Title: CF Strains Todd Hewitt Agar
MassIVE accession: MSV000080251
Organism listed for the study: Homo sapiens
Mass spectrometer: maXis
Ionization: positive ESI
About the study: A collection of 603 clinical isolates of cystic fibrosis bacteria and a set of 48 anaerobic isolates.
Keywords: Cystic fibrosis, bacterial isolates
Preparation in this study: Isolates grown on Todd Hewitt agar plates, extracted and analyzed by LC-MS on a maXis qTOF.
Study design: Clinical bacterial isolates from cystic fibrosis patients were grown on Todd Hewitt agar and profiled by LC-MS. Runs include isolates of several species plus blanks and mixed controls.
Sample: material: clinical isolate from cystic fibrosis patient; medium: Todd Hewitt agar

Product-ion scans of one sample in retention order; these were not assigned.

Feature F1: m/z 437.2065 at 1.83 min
++, 4–15 %:
337.162 325.152 317.084 302.104 263.102 259.119 253.061 249.070 237.120 221.993 213.119 211.088 195.119 193.030 189.150 189.076 185.023 169.100 159.001 157.111 147.107 142.116 130.068 110.080 102.058 96.048
+++, 15–50 %:
245.130 227.102 203.105 197.126 169.135 136.073 134.060 130.049
++++, > 50 %:
244.130 147.076

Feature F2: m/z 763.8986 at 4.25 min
++, 4–15 %:
761.391 761.350 754.202 658.337 652.324 610.342 609.338 584.326 576.267 569.240 568.273 546.190 536.243 479.273 428.217 383.255 376.174 367.011 343.105 272.132 261.119 244.173 229.156 228.130 227.099 200.141 199.152 197.131 186.087 120.071
+++, 15–50 %:
656.326 507.258 360.188 357.215 245.130
++++, > 50 %:
244.130

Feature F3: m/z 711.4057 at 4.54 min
++, 4–15 %:
708.294 665.812 663.807 621.308 588.833 584.318 583.327 582.684 573.726 572.256 556.342 540.833 512.266 498.318 475.794 473.249 442.736 424.228 346.187 308.168 302.149 299.054 261.167 247.127 229.119 216.115 215.148 183.116 116.040 101.074
+++, 15–50 %:
497.321 496.313 397.244 345.181 227.106
++++, > 50 %:
344.181

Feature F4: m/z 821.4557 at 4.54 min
++, 4–15 %:
790.915 762.710 737.626 708.432 708.392 707.401 674.968 672.203 644.205 596.256 591.281 589.783 572.864 511.182 376.224 371.963 362.199 360.683 360.254 348.153 328.386 314.202 292.963 288.124 230.117 211.149 199.101 166.084 165.058 140.071 106.044
+++, 15–50 %:
707.889 459.267 361.195 200.137
++++, > 50 %:
360.191

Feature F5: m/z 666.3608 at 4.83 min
+++, 15–50 %:
664.293 639.350 619.674 591.082 572.569 560.753 530.238 505.718 489.044 455.271 420.208 411.137 395.229 384.234 383.277 382.204 351.142 343.197 337.219 326.185 286.178 264.712 258.168 258.125 257.127 230.162 201.140 177.124 167.118 155.077 150.187 140.073 127.086 110.080
++++, > 50 %:
383.225 229.154

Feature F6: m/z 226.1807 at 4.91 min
++, 4–15 %:
207.050 199.109 197.087 195.038 187.092 186.092 184.121 182.944 180.064 179.060 176.175 170.059 169.082 167.073 162.050 160.073 159.069 158.057 156.081 155.977 144.046 140.049 139.051 132.172 130.068 129.050 128.061 118.919 110.979 103.083 92.987
+++, 15–50 %:
185.081 172.077 168.082 152.049
++++, > 50 %:
184.076

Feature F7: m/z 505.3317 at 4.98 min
++, 4–15 %:
492.218 481.049 478.206 394.074 381.143 361.124 351.174 346.075 342.232 341.229 336.111 332.031 331.176 293.132 280.142 279.171 263.159 259.188 245.161 233.995 228.133 227.104 209.104 199.095 189.090 166.984 151.095 150.087 141.096 139.058 129.102 123.042 83.062
+++, 15–50 %:
288.198 209.163
++++, > 50 %:
505.333

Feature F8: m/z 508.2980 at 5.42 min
++, 4–15 %:
426.014 420.142 416.284 416.227 388.071 378.288 371.139 364.137 349.995 339.226 297.999 297.961 284.160 284.135 277.119 268.155 265.139 264.139 263.162 263.104 260.171 259.937 212.981 205.038 202.099 199.895 183.078 135.005 133.106 133.064 131.000 130.062 112.085 58.024
+++, 15–50 %:
267.155
++++, > 50 %:
266.153

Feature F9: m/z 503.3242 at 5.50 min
++, 4–15 %:
413.308 409.969 403.238 394.713 381.240 343.060 334.015 332.208 319.104 312.122 298.229 295.157 291.097 283.007 273.136 273.103 266.874 266.157 245.172 243.752 242.154 236.244 236.086 212.923 203.175 186.093 159.065 140.066 135.002 130.890 130.064 120.044 101.002
+++, 15–50 %:
261.168
++++, > 50 %:
260.163 244.170

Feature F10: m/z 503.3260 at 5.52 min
++, 4–15 %:
450.009 408.192 381.039 380.058 365.687 357.029 351.973 351.034 349.044 310.958 306.999 302.194 293.078 283.990 274.985 262.168 261.167 261.099 260.206 245.206 244.042 229.833 202.046 187.094 185.927 185.873 168.083 162.061 145.060 130.068 126.029 75.016 74.979
+++, 15–50 %:
245.172
++++, > 50 %:
260.163 244.169

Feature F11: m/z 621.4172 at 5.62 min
++, 4–15 %:
558.020 545.060 505.002 474.860 468.453 467.696 464.983 464.242 441.134 434.189 413.106 399.100 388.862 386.928 375.070 368.215 358.894 350.154 339.849 320.095 310.123 303.151 257.941 201.159 197.969 195.985 173.079 166.917 166.089 155.067 155.000 151.009 136.013 105.989
+++, 15–50 %:
100.077
++++, > 50 %:
621.418

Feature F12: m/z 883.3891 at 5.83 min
++, 4–15 %:
791.495 757.716 743.056 733.087 708.982 681.838 656.228 641.256 619.040 580.847 541.101 512.090 509.686 500.879 490.135 478.672 456.986 454.241 453.271 451.732 451.161 450.296 419.251 385.995 375.160 360.192 343.142 299.146 249.029 245.288 201.081 186.122 175.029
+++, 15–50 %:
454.197 102.022
++++, > 50 %:
453.187

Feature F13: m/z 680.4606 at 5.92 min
+++, 15–50 %:
678.950 661.126 660.947 641.503 641.336 637.867 573.097 567.017 564.950 493.963 469.022 464.954 459.228 454.897 453.042 451.035 450.726 437.193 434.662 433.481 426.938 415.105 380.124 378.242 316.981 294.062 293.214 211.143 194.051 192.983 187.993 172.034 155.077 119.051
++++, > 50 %:
680.463 677.400

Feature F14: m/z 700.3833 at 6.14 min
++, 4–15 %:
689.950 620.125 593.201 569.140 569.083 555.198 548.046 537.053 497.779 490.144 438.191 437.236 413.265 401.071 371.055 355.945 310.240 305.124 288.188 287.182 285.236 273.189 239.840 238.945 211.085 210.087 177.055 167.015 159.053 136.074 131.928 119.088 115.070 106.086
+++, 15–50 %:
437.192
++++, > 50 %:
286.180

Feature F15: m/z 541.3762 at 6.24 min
+, ≤ 4 %:
274.206
++, 4–15 %:
271.188
+++, 15–50 %:
273.205
++++, > 50 %:
272.201 270.186

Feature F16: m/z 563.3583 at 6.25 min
++, 4–15 %:
561.199 457.176 448.525 443.110 429.009 421.136 418.928 408.436 392.252 367.177 356.154 326.917 313.194 312.190 306.044 296.949 295.150 293.802 293.206 293.165 291.192 288.200 288.163 284.185 272.928 272.199 260.899 258.912 229.148 228.986 197.815 196.186
+++, 15–50 %:
295.185 292.163 289.193
++++, > 50 %:
294.181

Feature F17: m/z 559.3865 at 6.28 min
++, 4–15 %:
557.415 488.744 446.028 391.898 374.043 366.295 351.259 348.802 347.678 346.086 344.985 335.113 334.916 292.155 287.129 270.223 267.062 258.177 258.031 247.963 247.078 245.114 229.161 227.865 220.933 214.847 170.029 159.073 156.071 133.062
+++, 15–50 %:
289.196 273.201 271.191 270.188
++++, > 50 %:
288.195 272.203

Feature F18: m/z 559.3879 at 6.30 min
++, 4–15 %:
556.388 520.796 517.082 428.068 421.219 413.179 357.150 356.999 337.012 325.134 311.147 294.200 292.218 292.177 290.199 285.941 269.319 245.011 241.076 228.972 162.048 141.079 131.002 124.110 86.095
+++, 15–50 %:
473.294 294.180 289.198 273.199 271.186 271.132 270.186 159.073 149.010
++++, > 50 %:
288.196 272.199

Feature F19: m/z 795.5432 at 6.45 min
++, 4–15 %:
789.037 788.111 785.027 769.261 759.106 753.126 718.269 701.027 663.448 644.784 629.146 625.949 617.172 612.824 558.951 546.947 538.044 532.974 531.777 493.221 490.994 475.099 472.732 462.852 437.199 429.015 423.122 376.975 345.972 327.191 291.213 291.033 282.125 223.051
+++, 15–50 %:
413.264
++++, > 50 %:
795.544

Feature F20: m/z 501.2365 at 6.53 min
++, 4–15 %:
411.180 408.951 408.063 393.238 376.385 354.166 353.126 338.166 336.156 335.670 335.066 333.075 332.853 326.652 325.284 324.331 319.157 318.148 313.853 296.155 282.877 278.086 277.056 262.195 242.083 223.048 222.031 192.032 163.107 108.089
+++, 15–50 %:
410.192 355.167 317.146
++++, > 50 %:
409.188 353.161 335.151

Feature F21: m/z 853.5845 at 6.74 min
++, 4–15 %:
851.644 851.564 850.757 842.076 833.572 808.566 765.065 763.060 759.462 727.414 717.119 692.144 662.972 640.214 607.040 600.407 595.920 584.364 575.502 568.869 551.620 468.432 456.166 443.228 422.141 348.966 330.139 316.192 310.674 297.303 172.021 167.028 153.039 59.012
+++, 15–50 %:
842.232
++++, > 50 %:
853.587

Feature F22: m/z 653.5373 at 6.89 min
++, 4–15 %:
543.601 529.003 495.205 477.234 444.209 439.058 437.198 436.529 428.920 416.853 413.297 412.186 409.961 386.972 372.032 363.250 342.880 338.321 338.228 323.198 304.288 297.176 296.135 290.006 284.028 242.275 236.083 195.886 166.982 155.008 124.141 72.039
+++, 15–50 %:
355.244 339.276 331.977
++++, > 50 %:
338.269

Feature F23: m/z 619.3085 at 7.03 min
++, 4–15 %:
609.336 601.174 575.056 540.353 525.238 499.328 481.879 472.331 453.047 431.403 429.996 417.995 401.262 383.142 377.204 371.213 367.865 354.960 327.012 323.188 314.280 284.921 272.920 267.151 224.149 219.969 206.913 201.109 168.027 149.016 142.942 137.024 133.086 121.064 120.082
++++, > 50 %:
619.311

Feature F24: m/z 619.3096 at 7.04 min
++, 4–15 %:
607.585 602.129 582.027 559.385 512.001 497.034 491.259 487.139 466.903 429.319 429.284 419.263 409.901 400.900 386.191 327.163 322.220 320.210 305.962 293.153 292.833 271.234 270.237 264.981 249.783 249.067 247.210 246.040 240.848 239.151 199.115 164.923 143.089 130.089 122.996
++++, > 50 %:
619.311

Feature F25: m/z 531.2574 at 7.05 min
++, 4–15 %:
526.232 471.308 451.357 443.246 411.322 391.038 377.219 375.310 368.273 357.229 355.210 347.990 322.202 310.121 296.197 257.135 226.994 223.046 177.111 163.062 151.039 135.010 110.074 108.048 96.087 86.097
+++, 15–50 %:
471.277 451.318 411.408 328.073 184.988 175.143 160.949 142.943 131.005
++++, > 50 %:
531.259

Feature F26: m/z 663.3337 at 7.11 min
++, 4–15 %:
661.524 661.439 634.207 629.306 572.055 562.406 561.393 557.256 544.425 543.432 527.011 450.882 422.251 371.170 369.181 368.093 365.158 362.890 343.793 337.114 336.924 327.903 322.312 309.081 307.221 300.995 275.770 270.860 263.788 241.165 177.129 169.195 133.097 117.088 90.063
++++, > 50 %:
663.336

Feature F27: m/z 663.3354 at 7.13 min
++, 4–15 %:
661.444 607.393 590.144 563.392 561.402 555.441 492.902 481.097 468.183 387.120 383.234 369.284 365.192 365.139 344.867 343.937 332.951 294.908 289.072 262.933 250.015 231.221 225.000 221.137 210.116 188.942 176.099 151.012 138.178 133.069 127.145 125.066 120.055
+++, 15–50 %:
547.017 520.959
++++, > 50 %:
663.336

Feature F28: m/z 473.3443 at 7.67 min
++, 4–15 %:
463.738 457.207 455.152 410.159 375.245 360.218 334.874 326.164 325.984 319.343 315.161 311.196 309.148 296.334 295.195 282.139 281.145 267.212 259.173 242.290 233.114 232.978 213.034 210.145 203.178 202.120 198.871 181.128 162.996 160.929 147.119 142.937 137.022
+++, 15–50 %:
471.238 304.160
++++, > 50 %:
473.344

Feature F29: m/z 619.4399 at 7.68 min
++, 4–15 %:
592.509 574.207 560.316 537.745 523.369 504.776 475.208 475.109 443.183 406.912 405.174 379.938 377.265 370.034 367.213 360.864 353.971 340.191 340.026 326.699 323.016 320.196 291.053 272.969 258.165 253.080 252.871 233.160 228.981 223.988 209.086 204.131 202.108 162.008 134.110
++++, > 50 %:
619.436

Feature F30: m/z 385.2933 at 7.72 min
+, ≤ 4 %:
382.255
++, 4–15 %:
348.298 341.193 330.193 327.087 325.335 295.120 266.712 240.897 238.076 213.094 212.999 192.887 190.962 174.021 135.965
+++, 15–50 %:
324.324
++++, > 50 %:
385.293

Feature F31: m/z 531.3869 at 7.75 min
++, 4–15 %:
529.523 529.363 529.299 521.984 516.783 487.401 485.310 472.242 471.240 448.218 443.241 415.096 384.173 375.302 366.774 365.211 347.207 344.225 342.997 340.957 327.119 327.011 303.155 300.902 260.967 242.287 229.146 220.136 214.134 212.106 210.049 189.125 173.112 173.010 131.003
++++, > 50 %:
531.385

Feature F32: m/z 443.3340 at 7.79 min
++, 4–15 %:
441.360 441.314 441.205 380.845 370.324 363.281 355.311 341.314 339.275 328.080 303.827 299.260 294.915 284.268 284.075 283.111 280.998 280.305 277.964 277.222 277.053 273.047 266.322 247.013 244.231 227.149 224.104 199.769 197.075 194.120 177.100 162.049 140.959 121.103 103.093
++++, > 50 %:
443.334

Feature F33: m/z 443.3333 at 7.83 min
++, 4–15 %:
441.415 419.076 367.739 354.255 340.318 323.391 323.001 311.196 299.270 297.211 297.159 289.888 285.266 283.262 279.181 279.144 249.061 239.024 220.981 218.956 197.226 197.081 194.974 194.117 180.073 161.095 133.101 130.112 128.958 118.079 84.088
++++, > 50 %:
443.333

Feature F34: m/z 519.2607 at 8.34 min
++, 4–15 %:
516.061 471.329 463.335 419.271 410.211 406.182 401.983 397.761 396.173 378.378 378.347 363.193 363.166 357.296 355.217 348.131 334.034 328.022 314.022 307.162 306.337 269.084 251.044 249.067 248.807 215.957 193.116 189.202 189.161 181.083 177.058 176.065 165.114 128.953
+++, 15–50 %:
391.148
++++, > 50 %:
519.259

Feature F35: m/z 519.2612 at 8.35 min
++, 4–15 %:
517.372 517.301 516.360 501.142 484.182 457.076 456.353 447.307 428.422 424.322 400.271 379.361 371.262 364.176 356.996 311.140 303.193 281.168 251.046 224.872 204.063 198.076 196.106 190.910 186.087 180.896 177.092 176.062 173.105 162.996 149.025 133.069
+++, 15–50 %:
411.973 363.173 307.109
++++, > 50 %:
519.260

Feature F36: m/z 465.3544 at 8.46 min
+, ≤ 4 %:
463.160 462.415 371.882 365.371 353.294 348.991 329.883 282.145 222.117 213.057 211.027 196.100 191.952 181.160 102.088 96.091
++, 4–15 %:
426.223 425.308 368.347 365.774 356.834 354.234 353.228 311.290 260.107 243.024 228.031 225.039 186.942 184.955 181.091 162.053 123.040 98.891 95.086
++++, > 50 %:
465.352

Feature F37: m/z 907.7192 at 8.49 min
++, 4–15 %:
904.612 809.097 765.015 732.370 727.955 607.559 592.856 520.271 516.286 511.833 503.328 468.798 467.357 466.417 465.434 465.271 464.662 463.861 424.919 419.313 408.167 403.294 398.256 346.985 327.097 250.002 242.283 229.841 203.124 195.065 190.045 140.959 124.081 92.063
+++, 15–50 %:
466.355
++++, > 50 %:
465.355

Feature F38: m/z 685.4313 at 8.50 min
++, 4–15 %:
682.429 651.398 626.322 549.493 519.272 518.303 510.525 510.463 487.155 459.274 427.245 417.323 372.181 368.337 353.320 352.954 319.154 309.183 298.170 278.301 253.197 246.073 244.091 242.282 237.232 215.069 213.146 211.151 149.015 145.105 135.018 135.000
+++, 15–50 %:
685.439 407.236 354.269
++++, > 50 %:
353.266

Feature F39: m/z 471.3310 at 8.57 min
++, 4–15 %:
468.438 468.317 433.407 391.785 370.361 369.361 368.368 363.169 345.130 338.887 328.012 290.017 273.159 240.126 204.066 191.039 182.893 177.008 176.102 166.089 163.944 142.930 140.047 121.101 121.070 91.051
+++, 15–50 %:
327.073 312.299 311.311 307.105 186.918 165.092 162.053 135.005 121.993
++++, > 50 %:
471.326

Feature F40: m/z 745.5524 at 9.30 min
++, 4–15 %:
700.495 685.471 685.435 633.437 606.536 603.604 601.512 574.343 540.328 537.422 412.990 381.295 362.201 290.982 279.264 265.256 259.086 235.177 195.005 177.134 164.008 147.085 100.081 95.088
+++, 15–50 %:
742.528 741.518 698.485 605.549 578.518 557.603 168.147 120.966 115.076 111.115
++++, > 50 %:
604.537 603.533
